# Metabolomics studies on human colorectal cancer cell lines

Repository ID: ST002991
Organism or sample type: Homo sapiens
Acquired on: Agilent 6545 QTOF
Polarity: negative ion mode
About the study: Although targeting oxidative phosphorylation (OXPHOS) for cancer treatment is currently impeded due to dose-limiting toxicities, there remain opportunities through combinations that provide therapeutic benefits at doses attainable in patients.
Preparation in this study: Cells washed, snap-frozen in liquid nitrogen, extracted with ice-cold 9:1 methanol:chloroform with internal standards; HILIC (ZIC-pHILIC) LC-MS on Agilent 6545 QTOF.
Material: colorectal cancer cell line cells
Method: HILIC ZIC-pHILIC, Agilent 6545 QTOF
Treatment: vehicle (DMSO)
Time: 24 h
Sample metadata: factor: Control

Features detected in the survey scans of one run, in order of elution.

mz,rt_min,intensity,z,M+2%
78.978,23.42,2.7e3,-,-
603.987,23.42,2.1e3,-,-
352.861,23.43,2.3e3,-,-
233.924,23.45,1.1e4,-,-
312.901,23.45,2.4e3,-,-
147.029,23.45,2.2e3,-,-
199.954,23.47,2.4e3,-,-
310.902,23.49,1.0e4,-,-
292.911,23.49,9.7e3,-,-
313.930,23.49,7.5e3,-,-
233.942,23.50,5.3e3,-,-
313.952,23.51,3.7e3,-,-
245.918,23.52,2.2e3,-,-
188.052,23.54,2.3e3,-,-
306.097,23.54,2.1e3,-,-
274.884,23.55,3.9e3,-,-
257.926,23.56,2.5e3,-,-
239.158,23.57,2.7e3,-,-
122.981,23.57,2.4e3,-,-
210.990,23.59,3.1e3,-,-
352.862,23.59,2.2e3,-,-
196.921,23.60,5.6e3,-,-
197.958,23.60,3.8e3,-,-
336.898,23.63,4.3e3,-,-
352.098,23.64,4.4e3,-,-
273.903,23.64,3.6e3,-,-
234.923,23.65,6.7e3,-,-
156.960,23.65,5.5e3,-,-
258.940,23.66,4.5e3,-,-
120.053,23.67,5.7e3,-,-
294.900,23.68,3.6e3,-,-
252.015,23.69,2.4e3,-,-
418.099,23.69,2.3e3,-,-
312.904,23.69,2.1e3,-,-
311.902,23.74,2.1e3,-,-
199.954,23.74,2.1e3,-,-
234.940,23.76,3.6e3,-,-
178.906,23.80,2.4e3,-,-
197.908,23.80,2.3e3,-,-
242.980,23.82,2.2e3,-,-
417.096,23.83,7.9e3,-,-
202.943,23.83,2.9e3,-,-
373.083,23.83,2.3e3,-,-
313.952,23.84,3.4e3,-,-
174.971,23.85,6.6e3,-,-
178.894,23.86,2.5e3,-,-
350.882,23.87,6.0e3,-,-
178.903,23.91,2.8e3,-,-
138.938,23.91,2.6e3,-,-
189.032,23.91,2.4e3,-,-
197.905,23.93,3.0e3,-,-
156.960,23.94,5.0e3,-,-
114.947,23.96,4.0e3,-,-
603.988,23.96,2.3e3,-,-
274.884,23.98,1.0e4,-,-
174.901,23.98,3.0e3,-,-
234.923,24.02,5.6e3,-,-
428.838,24.03,2.9e3,-,-
273.903,24.04,7.5e3,-,-
100.933,24.04,4.0e3,-,-
188.955,24.04,2.1e3,-,-
352.859,24.05,4.0e3,-,-
406.924,24.10,3.3e3,-,-
807.989,24.10,2.5e3,-,-
114.934,24.11,8.0e3,-,-
257.925,24.11,2.4e3,-,-
239.158,24.12,2.4e3,-,-
197.975,24.12,2.3e3,-,-
270.907,24.13,2.3e3,-,-
417.096,24.14,7.7e3,-,-
1115.906,24.18,4.9e3,-,-
78.977,24.18,2.8e3,-,-
159.908,24.19,4.5e3,-,-
96.990,24.20,4.4e3,-,-
197.906,24.20,3.3e3,-,-
192.927,24.21,9.3e3,-,-
1116.908,24.23,2.7e3,-,-
1037.930,24.25,4.3e3,-,-
164.984,24.25,3.9e3,-,-
165.000,24.25,2.3e3,-,-
159.892,24.26,8.8e3,-,-
313.952,24.26,2.8e3,-,-
117.942,24.28,8.3e3,-,-
177.912,24.28,4.0e3,-,-
99.938,24.29,1.1e4,-,-
131.083,24.31,2.1e3,-,-
234.924,24.32,4.6e3,-,-
214.919,24.32,2.4e3,-,-
302.928,24.32,2.4e3,-,-
294.898,24.34,2.3e3,-,-
118.929,24.35,5.3e3,-,-
178.894,24.35,3.4e3,-,-
435.106,24.35,2.7e3,-,-
270.889,24.36,4.1e3,-,-
178.910,24.36,3.0e3,-,-
417.096,24.37,8.2e3,-,-
214.914,24.42,2.3e3,-,-
314.885,24.48,2.1e3,-,-
350.881,24.49,3.8e3,-,-
156.960,24.51,2.6e3,-,-
